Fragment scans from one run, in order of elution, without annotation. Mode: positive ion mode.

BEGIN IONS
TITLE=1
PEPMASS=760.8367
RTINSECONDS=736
133.986 25
200.945 17
216.919 61
226.907 24
226.952 100
265.962 14
270.976 17
284.921 17
294.937 17
295.943 16
352.898 33
353.905 15
354.890 15
362.917 20
377.245 15
420.890 24
430.916 28
434.892 22
472.935 17
473.898 14
556.875 15
559.837 19
566.866 16
608.912 15
623.391 15
666.841 18
683.133 17
759.123 21
END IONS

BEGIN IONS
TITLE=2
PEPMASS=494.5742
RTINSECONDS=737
123.044 42
158.967 98
197.074 66
221.043 47
223.036 56
223.128 49
226.951 73
254.899 60
261.123 100
265.136 33
292.939 53
293.174 66
312.898 33
316.938 35
322.132 49
327.253 58
330.190 26
357.157 81
364.047 36
372.027 91
381.300 42
412.105 25
427.222 34
427.308 39
439.276 39
452.471 60
473.412 34
492.286 45
END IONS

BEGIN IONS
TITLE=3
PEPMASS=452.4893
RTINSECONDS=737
135.006 15
158.962 14
165.049 13
181.024 13
188.985 11
200.199 10
205.950 13
226.948 14
229.230 18
241.061 7
241.850 9
245.095 9
270.971 11
293.205 8
299.240 12
301.150 8
318.996 9
322.128 12
386.181 9
403.225 14
413.261 9
452.483 100
END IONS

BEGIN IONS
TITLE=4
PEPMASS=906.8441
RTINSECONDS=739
226.952 71
227.949 9
228.958 21
270.979 14
294.936 13
362.928 76
363.932 12
364.933 9
430.914 100
431.912 15
431.958 13
432.918 10
439.193 12
481.030 9
498.900 92
499.900 11
559.901 10
566.886 56
633.422 9
634.841 11
634.879 10
636.506 9
636.910 11
693.809 12
702.863 13
770.514 9
770.956 9
838.805 10
END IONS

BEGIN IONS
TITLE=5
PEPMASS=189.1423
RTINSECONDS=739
104.062 14
105.049 11
107.088 18
130.069 16
134.098 100
135.101 8
144.078 6
145.092 12
148.109 10
149.121 81
159.093 17
160.124 11
162.114 15
172.111 10
173.111 24
174.122 16
189.143 21
END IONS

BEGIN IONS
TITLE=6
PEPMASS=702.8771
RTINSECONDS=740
129.983 3
158.965 13
160.907 2
200.950 3
226.951 100
227.957 6
228.962 3
243.940 2
244.058 3
256.952 3
294.938 16
306.252 3
317.097 3
356.842 3
362.924 25
363.390 3
363.922 3
428.835 3
428.881 3
430.916 13
434.890 2
451.890 3
498.885 3
498.920 4
502.866 3
547.392 3
570.854 3
632.293 3
END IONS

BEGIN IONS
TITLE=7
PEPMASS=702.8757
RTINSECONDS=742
158.965 11
159.962 3
169.051 3
203.024 3
208.888 2
226.951 100
227.954 5
230.932 3
249.161 2
294.936 9
295.948 3
296.968 2
336.928 2
344.890 2
353.268 2
362.924 23
363.931 4
371.243 2
417.109 2
426.160 2
430.915 17
434.888 2
474.798 2
478.901 3
566.904 5
600.378 2
615.239 2
662.828 2
END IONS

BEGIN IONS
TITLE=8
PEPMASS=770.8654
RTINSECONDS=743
129.985 3
158.965 14
162.992 3
226.951 100
227.957 5
228.957 5
237.113 3
268.970 4
294.940 15
295.939 5
362.924 50
363.929 8
364.942 5
386.940 3
404.917 5
422.893 4
427.127 3
430.912 28
431.919 8
432.913 5
445.269 3
498.899 11
499.908 4
511.452 4
566.917 4
568.304 4
634.870 3
762.601 4
END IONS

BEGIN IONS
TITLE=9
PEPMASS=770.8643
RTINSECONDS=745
158.964 12
197.965 3
226.953 100
227.961 10
228.953 5
265.954 4
294.939 12
296.942 5
301.210 4
354.891 5
362.929 42
363.921 4
420.881 4
422.956 4
430.913 36
431.918 7
432.920 11
474.935 5
484.398 4
498.904 8
499.894 4
500.900 3
566.890 5
633.547 4
634.876 5
682.876 4
703.922 4
750.794 4
END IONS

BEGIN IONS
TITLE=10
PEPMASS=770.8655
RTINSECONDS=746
135.005 4
158.965 26
184.080 5
200.956 5
226.952 100
227.959 4
228.956 5
294.937 19
336.138 4
352.904 5
362.931 64
363.927 9
364.935 8
394.883 4
430.914 45
431.917 6
449.916 4
472.891 4
475.309 4
481.460 4
498.903 11
499.906 6
514.899 4
565.384 4
566.896 10
621.356 5
634.857 7
704.653 5
END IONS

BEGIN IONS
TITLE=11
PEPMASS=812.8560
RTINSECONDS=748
135.105 15
150.129 100
226.953 66
251.157 18
256.972 15
265.969 18
277.175 17
297.120 16
299.009 19
319.861 15
335.057 21
362.921 17
369.180 15
404.923 26
406.928 15
406.960 20
430.915 38
437.180 17
440.933 18
469.924 15
472.893 37
540.873 45
542.924 26
605.912 16
608.876 37
625.830 16
678.924 19
710.790 18
END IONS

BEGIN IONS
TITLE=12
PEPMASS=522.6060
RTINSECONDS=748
135.006 67
153.049 27
158.967 42
200.949 38
226.953 100
268.957 39
270.310 37
270.975 36
283.318 40
301.133 72
301.872 55
306.144 35
328.215 15
334.227 56
337.159 34
364.925 18
366.918 51
370.025 19
385.219 26
419.210 45
421.217 29
423.253 53
488.746 41
519.558 51
520.295 50
520.568 54
END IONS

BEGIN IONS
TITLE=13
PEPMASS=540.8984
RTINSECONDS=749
107.965 17
135.004 33
136.007 12
158.969 27
193.080 12
197.977 11
200.952 100
201.089 11
201.160 7
203.101 8
226.950 12
228.956 10
230.926 7
235.134 8
263.198 10
265.965 10
268.865 11
270.975 23
309.177 11
327.180 13
336.920 8
359.138 8
376.874 10
465.297 9
538.368 17
538.587 8
539.181 9
539.352 13
END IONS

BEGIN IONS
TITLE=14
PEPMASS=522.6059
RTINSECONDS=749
134.997 34
151.075 43
158.964 86
160.879 25
181.032 32
226.953 100
230.920 34
249.922 32
256.111 32
268.940 38
270.309 31
271.318 49
279.129 33
298.334 60
302.969 39
357.142 51
362.919 23
385.129 46
385.176 39
386.180 46
389.225 28
390.293 49
434.893 35
452.812 41
455.179 61
455.306 46
482.308 38
520.578 37
END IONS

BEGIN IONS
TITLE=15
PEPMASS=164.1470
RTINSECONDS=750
106.065 11
107.078 7
120.080 17
120.957 4
121.089 9
122.091 9
132.082 9
134.098 56
134.123 8
135.107 100
136.049 4
136.077 7
136.107 8
145.088 9
147.116 8
148.112 22
149.122 19
150.063 3
153.079 8
162.132 6
END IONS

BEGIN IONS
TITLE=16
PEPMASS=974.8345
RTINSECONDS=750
134.998 13
197.981 16
226.955 86
227.949 13
265.964 15
270.979 14
285.074 15
349.167 17
362.929 82
364.923 15
384.097 13
406.956 15
422.187 13
430.915 100
431.920 15
498.902 62
498.965 16
500.914 17
540.919 13
566.886 87
567.888 16
634.878 54
702.881 30
745.612 14
770.827 21
771.908 13
822.548 13
838.878 17
END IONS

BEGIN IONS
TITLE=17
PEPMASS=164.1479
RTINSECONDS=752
64.903 7
106.063 7
108.077 7
120.083 25
121.090 10
121.897 3
122.058 4
122.091 3
132.079 6
133.077 7
134.097 68
135.106 100
135.137 7
135.151 8
136.117 16
137.105 8
141.981 6
146.081 3
146.101 8
147.102 9
148.113 11
149.120 31
150.128 8
162.127 7
END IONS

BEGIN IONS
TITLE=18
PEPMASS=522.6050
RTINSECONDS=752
135.009 44
158.962 76
193.136 58
200.956 51
217.102 33
226.957 100
227.922 39
230.939 53
233.116 51
249.162 62
250.928 32
270.324 43
285.060 35
307.141 38
317.137 40
318.947 44
323.151 45
337.927 36
342.162 54
353.056 47
359.253 42
385.176 34
386.186 52
387.199 29
461.298 55
467.246 42
489.328 34
520.298 45
END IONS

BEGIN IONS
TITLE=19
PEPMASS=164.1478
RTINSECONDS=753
106.068 18
109.074 9
117.053 10
118.067 10
119.066 12
120.081 31
121.092 14
123.104 11
131.070 11
132.081 8
134.098 56
134.125 11
135.106 100
135.138 10
136.000 4
136.111 21
147.086 9
147.105 14
148.075 9
148.111 34
149.119 40
150.123 20
151.134 9
164.147 17
END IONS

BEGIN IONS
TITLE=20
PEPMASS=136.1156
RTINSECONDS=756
58.941 11
93.062 15
94.067 11
96.079 7
102.042 6
104.065 6
106.067 57
107.072 7
108.082 6
115.058 8
116.065 8
118.066 2
119.076 7
120.082 68
121.090 100
122.093 18
122.153 3
134.099 21
136.113 45
END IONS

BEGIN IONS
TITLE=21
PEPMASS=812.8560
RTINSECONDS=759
148.985 19
150.130 100
151.133 18
159.973 21
226.953 62
334.000 20
336.928 44
362.932 17
363.936 18
404.919 43
469.935 29
472.886 22
473.918 17
474.917 19
474.946 27
531.225 17
540.888 40
542.940 35
577.903 18
582.855 18
608.883 40
650.853 17
652.031 18
673.884 20
676.858 26
732.882 20
743.724 20
810.505 23
END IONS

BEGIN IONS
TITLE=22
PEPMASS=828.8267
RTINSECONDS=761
158.969 20
218.922 22
226.953 100
243.942 14
265.954 20
273.894 18
294.934 15
336.933 14
352.905 24
362.930 21
375.944 15
404.917 18
420.886 46
421.886 14
422.882 15
430.918 33
431.919 29
472.923 20
473.945 16
483.932 17
488.856 17
498.906 39
527.897 14
544.519 15
566.917 15
624.820 14
692.891 14
693.824 18
END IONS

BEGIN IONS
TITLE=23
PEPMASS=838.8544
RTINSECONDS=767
150.129 11
151.023 9
158.965 15
226.953 100
227.957 12
294.942 23
309.992 6
362.929 82
363.931 25
402.968 7
414.945 7
430.919 99
431.914 13
433.956 6
434.661 8
463.089 6
474.942 7
498.912 17
501.125 7
566.889 22
567.891 8
569.870 6
612.883 8
634.875 8
655.839 7
702.874 9
719.849 6
835.656 6
END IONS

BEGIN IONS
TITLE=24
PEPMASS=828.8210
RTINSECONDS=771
158.965 20
184.968 15
200.958 18
205.086 16
216.917 17
218.936 18
226.949 100
285.918 17
352.901 25
353.905 16
362.925 37
364.078 19
403.238 16
404.913 17
420.889 29
422.859 15
422.895 15
430.910 59
488.862 31
490.907 21
498.890 15
507.154 16
560.820 15
576.843 15
608.890 18
612.973 16
623.548 24
814.864 18
END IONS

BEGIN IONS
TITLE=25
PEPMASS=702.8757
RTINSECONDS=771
158.963 13
189.089 2
225.080 3
226.952 100
227.956 5
228.951 3
270.979 2
294.937 8
295.008 2
295.935 4
297.028 2
297.937 2
342.866 2
362.927 20
363.908 3
363.937 2
364.930 3
372.869 2
381.293 2
383.449 2
430.912 16
437.290 2
439.085 2
495.113 3
503.873 2
569.355 2
570.872 2
668.881 2
END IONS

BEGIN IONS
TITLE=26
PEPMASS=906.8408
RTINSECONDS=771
158.965 13
200.955 9
226.950 57
227.961 8
294.947 18
362.926 95
364.923 18
371.069 8
371.901 8
399.988 8
409.158 9
427.918 9
430.915 100
431.911 16
472.942 8
473.228 8
498.904 62
502.884 8
523.595 8
566.896 20
634.882 28
635.081 8
637.370 9
676.847 8
702.857 12
771.836 9
796.798 9
838.857 8
END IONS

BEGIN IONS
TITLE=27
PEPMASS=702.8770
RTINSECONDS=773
158.966 9
217.912 2
218.083 2
226.953 100
227.956 7
228.960 3
270.995 2
294.939 7
295.935 2
362.926 30
362.990 2
363.923 2
366.913 2
422.894 2
430.475 2
430.914 14
431.921 2
434.892 2
436.915 2
498.910 3
498.982 2
502.886 2
502.929 2
566.892 3
567.011 2
583.238 2
584.517 2
698.983 3
END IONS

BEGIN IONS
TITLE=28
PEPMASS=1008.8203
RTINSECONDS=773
158.964 16
216.921 19
226.953 100
362.923 20
368.287 15
374.177 14
396.251 19
430.966 15
447.928 20
461.932 16
532.869 14
566.899 28
600.840 14
602.954 16
605.899 23
668.870 15
676.867 22
702.861 15
703.536 15
706.559 17
783.758 14
817.276 22
838.824 14
872.813 14
896.740 15
903.277 20
914.798 15
974.893 20
END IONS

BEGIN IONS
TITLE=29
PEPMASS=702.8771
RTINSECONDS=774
133.020 3
135.002 3
158.964 22
159.963 4
160.976 4
200.952 6
226.952 100
227.955 9
228.957 7
243.089 4
258.016 3
294.938 16
352.896 3
362.926 55
363.929 5
364.928 4
374.194 3
378.921 3
404.916 4
430.912 14
431.900 5
431.928 9
461.066 4
474.950 3
484.877 4
497.181 3
498.893 4
566.878 6
END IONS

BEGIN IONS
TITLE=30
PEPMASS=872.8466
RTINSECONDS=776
136.050 16
158.962 32
209.085 13
226.951 100
268.959 14
294.926 11
312.921 16
354.895 12
362.924 13
364.945 19
401.920 14
430.908 21
477.128 13
530.847 15
532.857 12
537.932 12
566.900 22
573.007 12
598.884 16
634.886 12
661.013 15
666.869 14
668.872 13
669.153 13
736.136 15
761.865 12
805.189 12
821.512 12
END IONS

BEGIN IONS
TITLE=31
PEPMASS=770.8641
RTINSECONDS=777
147.003 3
158.965 13
175.948 3
184.070 3
218.884 3
226.950 100
227.950 3
232.899 3
243.933 4
265.958 3
294.938 13
362.924 48
363.922 7
366.118 3
430.912 33
431.911 6
432.922 4
498.896 9
500.927 4
504.857 3
566.884 6
594.884 3
638.828 3
652.807 3
667.076 3
702.871 3
711.689 3
768.611 3
END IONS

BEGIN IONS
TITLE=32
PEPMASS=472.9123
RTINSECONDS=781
135.004 87
136.009 64
157.031 54
158.963 60
177.152 16
198.971 42
200.064 51
200.951 100
202.956 56
226.944 39
247.892 45
265.966 65
269.134 48
299.995 19
322.829 37
338.095 27
362.944 40
377.138 36
406.224 42
407.220 26
470.327 69
471.336 62
END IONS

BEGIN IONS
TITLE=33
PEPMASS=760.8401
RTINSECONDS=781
135.004 19
145.087 18
150.126 17
158.968 37
159.965 18
200.950 30
216.921 38
226.952 100
294.937 25
336.927 38
337.349 18
352.902 33
353.946 20
362.915 31
363.923 16
404.909 24
420.889 19
421.879 19
430.918 43
473.110 22
566.887 19
608.876 29
614.817 19
621.462 17
690.615 17
691.887 21
718.570 18
757.537 17
END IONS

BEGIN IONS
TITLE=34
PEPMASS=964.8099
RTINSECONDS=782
158.963 21
182.113 16
216.920 19
226.954 100
242.925 15
265.966 29
363.923 14
401.932 16
406.948 15
420.880 33
430.911 25
472.907 21
488.847 15
489.504 16
490.910 14
498.893 15
515.891 17
556.957 17
558.859 13
560.933 17
563.849 13
608.878 16
624.861 15
692.848 29
693.201 14
693.832 15
789.472 14
826.838 13
END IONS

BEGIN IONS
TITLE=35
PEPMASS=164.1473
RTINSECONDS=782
106.061 8
108.087 19
115.057 8
119.077 12
120.083 22
122.095 6
132.082 14
133.117 6
134.098 100
135.106 85
136.109 18
136.935 3
146.079 7
146.096 7
147.089 9
148.112 33
149.123 43
150.107 6
151.128 6
155.939 4
162.129 7
164.146 14
END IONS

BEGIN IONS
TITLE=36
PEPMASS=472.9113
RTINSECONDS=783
135.007 71
158.966 25
174.956 24
200.066 20
200.956 100
201.972 24
202.068 22
226.947 50
230.931 18
251.127 13
262.912 20
270.986 16
272.932 14
330.857 18
363.187 18
378.908 22
387.200 18
426.331 12
429.270 21
455.441 8
467.402 21
471.058 11
471.248 17
471.307 32
471.360 14
END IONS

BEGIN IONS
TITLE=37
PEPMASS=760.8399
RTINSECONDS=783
200.957 38
226.952 100
227.956 18
268.958 16
270.973 15
276.898 13
294.942 22
336.931 21
352.899 45
362.923 38
404.912 16
405.917 15
421.872 17
421.913 15
422.880 14
423.902 13
471.239 15
507.142 15
522.595 14
530.871 14
540.886 21
540.911 28
541.906 13
567.884 14
608.882 18
611.877 15
676.900 15
703.485 14
END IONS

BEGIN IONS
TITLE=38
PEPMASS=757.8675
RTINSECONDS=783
158.965 32
181.950 19
185.074 21
226.952 100
273.155 17
294.935 25
336.926 17
352.885 20
362.925 54
414.861 21
420.884 18
423.161 17
430.918 42
488.875 42
489.885 22
498.908 25
540.883 18
548.849 21
555.940 18
556.859 51
621.901 20
634.846 20
634.878 19
673.900 17
676.868 18
692.354 18
704.456 17
711.106 19
END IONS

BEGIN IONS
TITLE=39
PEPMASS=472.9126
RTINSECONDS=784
90.981 10
132.959 12
132.987 9
135.003 52
136.008 14
149.004 9
158.966 35
174.942 10
180.113 10
199.056 10
200.059 13
200.952 100
203.111 12
222.897 13
226.955 13
227.959 11
237.136 14
242.907 12
247.053 15
262.902 13
263.122 9
267.108 12
270.969 10
348.862 8
361.048 8
407.281 8
470.807 12
471.345 19
END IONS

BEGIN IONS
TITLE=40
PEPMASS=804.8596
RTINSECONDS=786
158.963 49
199.117 13
200.951 12
226.952 100
228.967 12
265.961 12
268.991 12
294.942 40
362.926 29
364.938 14
365.950 11
379.292 13
394.889 11
430.917 27
432.932 11
464.897 14
498.907 30
522.627 12
540.887 21
541.895 11
558.825 11
566.892 47
570.872 12
600.817 11
634.880 11
702.874 18
770.848 34
802.445 11
END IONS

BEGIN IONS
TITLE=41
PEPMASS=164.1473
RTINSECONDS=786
91.059 10
106.067 15
108.079 12
119.073 10
120.083 35
121.084 12
121.128 6
122.100 10
131.073 7
133.090 5
134.098 73
135.106 100
136.107 8
136.828 6
145.083 9
146.096 9
147.082 9
148.114 31
148.185 9
149.122 21
154.095 11
164.148 11
END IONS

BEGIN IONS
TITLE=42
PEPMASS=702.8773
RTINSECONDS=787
90.979 1
90.996 2
146.987 1
158.966 12
159.971 2
226.952 100
227.953 5
228.953 1
294.888 1
294.940 14
295.942 1
362.926 27
363.932 5
366.921 1
420.883 1
430.855 1
430.916 20
431.923 4
472.915 1
473.817 1
498.897 6
524.853 1
536.871 1
566.890 2
595.461 1
634.888 2
637.079 1
676.231 1
END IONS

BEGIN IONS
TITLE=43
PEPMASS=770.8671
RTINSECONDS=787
103.007 2
158.964 11
159.968 2
184.076 3
226.902 2
226.953 100
227.956 4
294.939 15
295.948 2
298.721 2
298.924 2
362.927 58
363.928 2
364.938 4
413.277 2
430.914 43
431.920 4
458.793 2
483.364 2
498.904 12
500.909 2
502.853 2
533.243 2
566.893 7
574.843 2
634.878 5
702.851 2
718.826 2
END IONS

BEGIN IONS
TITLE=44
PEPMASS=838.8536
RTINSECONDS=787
158.967 18
200.952 6
226.953 89
227.951 8
229.888 4
241.087 5
294.940 19
309.140 4
362.928 100
363.926 8
366.906 5
391.039 4
430.914 99
431.914 12
432.911 11
498.901 35
499.906 6
558.875 5
566.891 23
570.571 4
634.882 5
702.864 8
728.866 4
770.846 6
771.891 4
779.601 4
783.618 4
838.850 5
END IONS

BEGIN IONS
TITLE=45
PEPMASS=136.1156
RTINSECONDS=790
91.057 26
95.086 15
96.084 11
104.054 10
106.067 73
107.074 13
120.081 100
121.089 100
121.851 6
122.092 38
122.939 7
124.082 19
134.097 12
END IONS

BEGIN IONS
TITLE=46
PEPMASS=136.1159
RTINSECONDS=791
95.078 18
103.055 16
106.066 36
107.074 14
108.083 17
108.989 10
118.068 19
120.083 69
121.090 100
121.842 7
121.965 6
122.095 17
125.084 15
132.079 19
134.099 56
136.115 22
END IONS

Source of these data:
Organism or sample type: Porites compressa
Mass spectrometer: maXis
Material: coral
Health: bleached
Method: maXis
Dataset: Coral Workshop Data Hawaii Institute of Marine Biology
Keywords: coral
